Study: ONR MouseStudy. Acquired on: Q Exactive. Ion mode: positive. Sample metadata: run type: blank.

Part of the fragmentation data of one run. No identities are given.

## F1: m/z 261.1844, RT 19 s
HIGH (over 30%) at m/z 261.1848.
MID (5 to 30%) at m/z 84.9596 205.1221 237.9084.
LOW (up to 5%) at m/z 76.9387 90.9766 116.0525 121.1184 163.1120.

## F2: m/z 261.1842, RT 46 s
HIGH (over 30%) at m/z 261.1846.
MID (5 to 30%) at m/z 205.1225 237.9070.
LOW (up to 5%) at m/z 80.9253 84.9600 88.0264 89.9140 90.9764 97.9049 124.8983 244.8578.

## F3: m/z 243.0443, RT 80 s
HIGH (over 30%) at m/z 197.0120 215.0228.
MID (5 to 30%) at m/z 179.0019 198.0157 220.0285.
LOW (up to 5%) at m/z 216.0262 238.0383.

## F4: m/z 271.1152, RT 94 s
HIGH (over 30%) at m/z 271.1152.
MID (5 to 30%) at m/z 84.9599 174.8997 192.9106 230.1406 231.1245 248.9001 254.2479 266.9100.
LOW (up to 5%) at m/z 98.0301 98.8643 201.1575 204.9332 218.2544 220.9054 225.1089 226.7469 226.8089.

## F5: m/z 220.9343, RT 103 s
HIGH (over 30%) at m/z 90.9767 119.0492 178.1227.
MID (5 to 30%) at m/z 91.0543 133.0647 135.0441 163.0389.
LOW (up to 5%) at m/z 80.0968 118.0414 135.0919 145.1011 153.9812 161.0600 163.0750 163.1111 181.1226 198.9776.

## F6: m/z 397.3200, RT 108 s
HIGH (over 30%) at m/z 379.3138 380.3176 397.3257.
LOW (up to 5%) at m/z 80.9480 90.9768 126.1012 127.8655 192.9386 288.9169 312.2634 336.2026 337.1738 379.3625.

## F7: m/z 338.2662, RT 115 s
HIGH (over 30%) at m/z 338.2660.
MID (5 to 30%) at m/z 80.9480.
LOW (up to 5%) at m/z 82.9451 90.9768 296.1481.

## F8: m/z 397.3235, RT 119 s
HIGH (over 30%) at m/z 379.3140 380.3164 397.3244.
LOW (up to 5%) at m/z 80.9480 90.9765 117.8474 119.0884 176.1460 269.7745 305.9573 321.3236 387.0521.

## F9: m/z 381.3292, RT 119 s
HIGH (over 30%) at m/z 381.3297.
MID (5 to 30%) at m/z 129.0475 145.0427.
LOW (up to 5%) at m/z 80.9479 90.9768.

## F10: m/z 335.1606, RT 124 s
HIGH (over 30%) at m/z 335.1609.
MID (5 to 30%) at m/z 80.9479.
LOW (up to 5%) at m/z 90.9766 109.1016 122.1268 126.0769 171.1148 208.7594.

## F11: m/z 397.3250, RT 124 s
HIGH (over 30%) at m/z 379.3139 380.3163.
MID (5 to 30%) at m/z 357.1465 397.3247.
LOW (up to 5%) at m/z 80.9484 90.9767 91.9277 92.0388 146.1111 192.9191 321.3254.

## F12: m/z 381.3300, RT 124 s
HIGH (over 30%) at m/z 381.3297.
MID (5 to 30%) at m/z 129.0478 145.0426 363.3177 365.2958.
LOW (up to 5%) at m/z 80.9480 90.9767 115.1116 117.0910 131.0270 169.8039 173.1540 181.1032 287.1397 347.2886 364.3217.

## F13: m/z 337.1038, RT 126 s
HIGH (over 30%) at m/z 337.1046.
MID (5 to 30%) at m/z 80.9479 90.9765 299.0590.
LOW (up to 5%) at m/z 168.7968 185.0966.

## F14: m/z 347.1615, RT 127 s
HIGH (over 30%) at m/z 347.1613.
MID (5 to 30%) at m/z 80.9478 90.9765.
LOW (up to 5%) at m/z 91.0541 235.1853 308.0099.

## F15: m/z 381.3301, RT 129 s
HIGH (over 30%) at m/z 381.3296.
MID (5 to 30%) at m/z 129.0478 145.0427 363.3196.
LOW (up to 5%) at m/z 80.9479 90.9765 131.0271 165.1444 285.8133 323.1189 347.2891 365.2984.

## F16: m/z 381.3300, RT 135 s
HIGH (over 30%) at m/z 381.3294.
MID (5 to 30%) at m/z 129.0478 145.0428.
LOW (up to 5%) at m/z 80.0162 80.9484 90.9766 131.0269 193.0356 248.2851 347.2901 363.3186 364.3231 365.2974.

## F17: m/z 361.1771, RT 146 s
HIGH (over 30%) at m/z 361.1772.
MID (5 to 30%) at m/z 80.9479 90.9767 184.8887 199.0733.
LOW (up to 5%) at m/z 104.0079 148.9644 158.9635.

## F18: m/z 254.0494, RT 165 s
HIGH (over 30%) at m/z 184.8888 195.0124.
MID (5 to 30%) at m/z 82.0653 151.0120 152.0069 172.0871 185.8894 194.0553 195.1377 212.0398 213.1134 254.0517.
LOW (up to 5%) at m/z 109.1014 170.0303 177.9861 194.0171 237.0237 237.1135.

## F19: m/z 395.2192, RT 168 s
HIGH (over 30%) at m/z 90.9767 158.9641.
MID (5 to 30%) at m/z 80.9478 87.9770 89.0599 104.0085 124.0877 132.9871 173.0108 174.9895 184.8889 185.8436 190.0201 195.1225 331.1758 349.1916 354.3130 363.2975.

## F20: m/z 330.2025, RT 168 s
HIGH (over 30%) at m/z 124.0869 165.1134 207.1240.
MID (5 to 30%) at m/z 83.0604 148.0869 166.0975 208.1271.
LOW (up to 5%) at m/z 90.9766 125.0709 125.0902 166.1165 167.1005 226.8788 230.1397 244.8885 266.8728 284.8833 330.2021.

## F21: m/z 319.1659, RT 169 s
HIGH (over 30%) at m/z 319.1662.
MID (5 to 30%) at m/z 184.8888.
LOW (up to 5%) at m/z 90.9767 107.0606 182.8945 213.1133 237.1138 252.8761 278.1381.

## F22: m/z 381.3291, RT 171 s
HIGH (over 30%) at m/z 381.3297.
MID (5 to 30%) at m/z 80.9480 90.9766 129.0478 145.0426 184.8884 363.3186.
LOW (up to 5%) at m/z 82.9448 96.9218 131.0270 162.9977 185.8885 211.0023 278.8256 336.8949 347.2878 364.3237 365.2961.

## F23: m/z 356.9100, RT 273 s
HIGH (over 30%) at m/z 90.9766 220.9346 288.9211.
LOW (up to 5%) at m/z 80.9480 91.9800 295.7669 328.8636 343.9889.

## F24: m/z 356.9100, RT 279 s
HIGH (over 30%) at m/z 90.9766 220.9344 288.9218.
MID (5 to 30%) at m/z 80.9480.
LOW (up to 5%) at m/z 172.2025.

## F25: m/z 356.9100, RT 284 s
HIGH (over 30%) at m/z 90.9766 220.9347 288.9219.
LOW (up to 5%) at m/z 80.9479 141.0812 192.1227 196.0137 325.1680.

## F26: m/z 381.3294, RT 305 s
HIGH (over 30%) at m/z 381.3298.
MID (5 to 30%) at m/z 90.9767 129.0477 145.0428 363.3179.
LOW (up to 5%) at m/z 161.9026 365.2943.

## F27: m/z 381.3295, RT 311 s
HIGH (over 30%) at m/z 381.3298.
MID (5 to 30%) at m/z 90.9765 129.0477 145.0426.
LOW (up to 5%) at m/z 80.9479 178.9768 295.2126 307.8694 347.2879 353.9525 363.3194 365.2992.

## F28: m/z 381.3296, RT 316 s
HIGH (over 30%) at m/z 381.3295.
MID (5 to 30%) at m/z 90.9765 129.0479 145.0428 363.3178.
LOW (up to 5%) at m/z 82.9445 84.0773 93.0123 107.9670 123.0804 131.0277 147.0221 176.1352 184.8888 365.2973.

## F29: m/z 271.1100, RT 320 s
HIGH (over 30%) at m/z 230.1401 231.1239.
MID (5 to 30%) at m/z 85.1014 124.0868 135.0027 148.0867.
LOW (up to 5%) at m/z 80.9482 82.9448 134.9393 149.0708 195.1386 225.1091.

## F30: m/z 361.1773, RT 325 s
HIGH (over 30%) at m/z 361.1774.
MID (5 to 30%) at m/z 80.9479 90.9768 184.8889.
LOW (up to 5%) at m/z 94.9829 157.1537 158.9639 199.0732 206.9805 226.9519.

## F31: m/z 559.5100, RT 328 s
HIGH (over 30%) at m/z 559.5172.
MID (5 to 30%) at m/z 80.9479 89.0599 90.9767 184.8889.
LOW (up to 5%) at m/z 91.9256 140.0688 227.2170 284.3026 338.1239 427.9431 530.5654.

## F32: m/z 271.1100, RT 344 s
HIGH (over 30%) at m/z 230.1402 231.1248.
MID (5 to 30%) at m/z 148.0869 149.0705.
LOW (up to 5%) at m/z 124.0871 128.1428 189.1134 190.0977 213.1141 225.1100 254.1389.

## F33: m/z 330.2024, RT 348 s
HIGH (over 30%) at m/z 124.0869 165.1135 207.1240.
MID (5 to 30%) at m/z 83.0605 148.0868 166.0976 208.1273.
LOW (up to 5%) at m/z 90.9765 107.0603 125.0708 125.0904 166.1174 190.0968 226.8782 231.1235 266.8728 284.8823 330.2011.

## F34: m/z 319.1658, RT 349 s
HIGH (over 30%) at m/z 319.1661.
MID (5 to 30%) at m/z 184.8888.
LOW (up to 5%) at m/z 82.9450 90.9764 182.8941 213.1140 252.8770 278.1399.

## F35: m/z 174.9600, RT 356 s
HIGH (over 30%) at m/z 133.9302 151.9407.
MID (5 to 30%) at m/z 92.9043 116.9718 118.0862 134.0714 158.0713 169.9515.
LOW (up to 5%) at m/z 110.9141 133.0756 135.0553 135.0663 135.0915 136.0992 150.9410 155.9744 159.0664 174.9560.

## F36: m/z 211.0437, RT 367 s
HIGH (over 30%) at m/z 88.9526 152.0067 168.0768.
MID (5 to 30%) at m/z 80.9480 84.9599 86.9557 147.9895 150.0666 151.0120 151.0700 169.0798.
LOW (up to 5%) at m/z 86.9642 106.9631 119.9571 129.9788 146.0297 147.9448 192.1016.

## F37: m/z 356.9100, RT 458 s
HIGH (over 30%) at m/z 90.9766 220.9347 288.9212.
LOW (up to 5%) at m/z 80.0744 80.9480 282.1677 294.3525 341.2900.

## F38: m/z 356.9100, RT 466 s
HIGH (over 30%) at m/z 90.9767 220.9346.
MID (5 to 30%) at m/z 288.9211.
LOW (up to 5%) at m/z 80.9481 266.8386.

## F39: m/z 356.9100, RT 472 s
HIGH (over 30%) at m/z 90.9767 220.9345.
MID (5 to 30%) at m/z 288.9210.
LOW (up to 5%) at m/z 80.9480 278.8811 313.2018 348.9162.

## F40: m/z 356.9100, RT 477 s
HIGH (over 30%) at m/z 90.9767 220.9346.
MID (5 to 30%) at m/z 288.9216.
LOW (up to 5%) at m/z 80.9476 146.0353 342.0198.

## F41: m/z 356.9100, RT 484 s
HIGH (over 30%) at m/z 90.9767 220.9348 288.9215.
LOW (up to 5%) at m/z 204.7841 204.9337 265.9277.

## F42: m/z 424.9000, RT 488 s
HIGH (over 30%) at m/z 90.9766 220.9346 288.9207.
MID (5 to 30%) at m/z 80.9479.
LOW (up to 5%) at m/z 303.8908 328.8654 372.7725 384.8843.

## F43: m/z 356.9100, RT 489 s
HIGH (over 30%) at m/z 90.9766 220.9347 288.9198.
MID (5 to 30%) at m/z 80.9481.
LOW (up to 5%) at m/z 82.9447 90.8888 91.9797 94.0607 234.8951 281.9583 291.0847 299.1242.

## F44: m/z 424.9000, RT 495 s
HIGH (over 30%) at m/z 90.9766 220.9347 288.9215.
MID (5 to 30%) at m/z 121.6705.
LOW (up to 5%) at m/z 80.7123 122.3148.

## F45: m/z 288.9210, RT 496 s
HIGH (over 30%) at m/z 90.9766 220.9344.
MID (5 to 30%) at m/z 118.1229 270.2427.
LOW (up to 5%) at m/z 83.0855 88.0757 91.9798 100.1121 124.0869 162.9974 224.8957 237.9092.

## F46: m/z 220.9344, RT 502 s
HIGH (over 30%) at m/z 90.9766 119.0491 178.1226.
MID (5 to 30%) at m/z 91.0541 135.0438 163.0387.
LOW (up to 5%) at m/z 77.0456 95.0855 111.9679 133.0644 134.1082 151.9189 162.1020 163.0748 173.1480.

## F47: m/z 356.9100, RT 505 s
HIGH (over 30%) at m/z 90.9766 220.9343 288.9212.
LOW (up to 5%) at m/z 80.9479 87.0271 174.0767 178.7989 221.9389 327.2608 339.2286 339.9485.

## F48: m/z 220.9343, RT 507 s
HIGH (over 30%) at m/z 90.9766 119.0491 178.1227.
MID (5 to 30%) at m/z 91.0541 135.0444 163.0386.
LOW (up to 5%) at m/z 119.8540 127.8472 133.0645 135.0533 153.9814 161.0721 163.0750.

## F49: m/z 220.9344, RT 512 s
HIGH (over 30%) at m/z 90.9766 119.0491 178.1222.
MID (5 to 30%) at m/z 91.0542 135.0435 163.0381.
LOW (up to 5%) at m/z 133.0649 139.9634 155.9687 163.0749 163.0872 179.0920 193.1561 198.9808.

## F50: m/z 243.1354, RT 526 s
HIGH (over 30%) at m/z 107.9667 243.1361.
MID (5 to 30%) at m/z 85.1012 90.9765 131.9739 159.9693 177.9787.
LOW (up to 5%) at m/z 176.8740.

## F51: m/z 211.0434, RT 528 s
HIGH (over 30%) at m/z 150.0661 152.0066 168.0766.
MID (5 to 30%) at m/z 80.9479 151.0111 151.0693 169.0796.
LOW (up to 5%) at m/z 81.0701 83.0858 88.9525 95.0852 123.1157 139.1234 147.1174 153.1015 167.1546 192.1030 194.0165.

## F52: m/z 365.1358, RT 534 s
HIGH (over 30%) at m/z 365.1362.
MID (5 to 30%) at m/z 80.9479 82.9448 90.9766.
LOW (up to 5%) at m/z 178.2297 251.8135 303.8918.

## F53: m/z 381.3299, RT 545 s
HIGH (over 30%) at m/z 381.3290.
MID (5 to 30%) at m/z 90.9768 129.0475 145.0431 184.8887 363.3189.
LOW (up to 5%) at m/z 80.9479 112.8499 128.9525 190.9861 221.0599 347.2896.

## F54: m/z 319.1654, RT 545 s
HIGH (over 30%) at m/z 319.1661.
MID (5 to 30%) at m/z 184.8892.
LOW (up to 5%) at m/z 80.9478 90.9763 182.8938 213.1132 272.8541 278.1402.

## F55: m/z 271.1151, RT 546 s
HIGH (over 30%) at m/z 230.1398 231.1237 271.1145.
MID (5 to 30%) at m/z 124.0869 135.0024 148.0862 149.0704 184.8884 195.1369.
LOW (up to 5%) at m/z 80.9480.

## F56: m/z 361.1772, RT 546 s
HIGH (over 30%) at m/z 361.1773.
MID (5 to 30%) at m/z 80.9479 90.9768 158.9642 184.8888.
LOW (up to 5%) at m/z 199.0723 332.6596.

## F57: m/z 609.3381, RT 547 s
HIGH (over 30%) at m/z 609.3404.
MID (5 to 30%) at m/z 200.9516.
LOW (up to 5%) at m/z 80.9477 90.9767 147.9548 184.8883 291.9411 401.2744.

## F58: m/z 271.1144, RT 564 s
HIGH (over 30%) at m/z 230.1399 231.1240 271.1145.
MID (5 to 30%) at m/z 124.0867 135.0027 148.0863 149.0708 184.8888.
LOW (up to 5%) at m/z 80.9477 141.9161 150.0236 189.1135.

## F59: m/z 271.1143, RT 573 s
HIGH (over 30%) at m/z 230.1401 271.1144.
MID (5 to 30%) at m/z 124.0868 148.0867 184.8887 231.1239.
LOW (up to 5%) at m/z 85.1012 90.9774 111.0555 149.0710 162.9980 189.1142 225.1100 225.2043.

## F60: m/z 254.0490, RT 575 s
HIGH (over 30%) at m/z 195.0122.
MID (5 to 30%) at m/z 151.0112 152.0064 172.0865 177.9854 184.8883 194.0547 213.1144 237.0226 254.0503.
LOW (up to 5%) at m/z 76.0450 87.0440 185.8894 194.0168 195.1368 212.0415 214.0969.
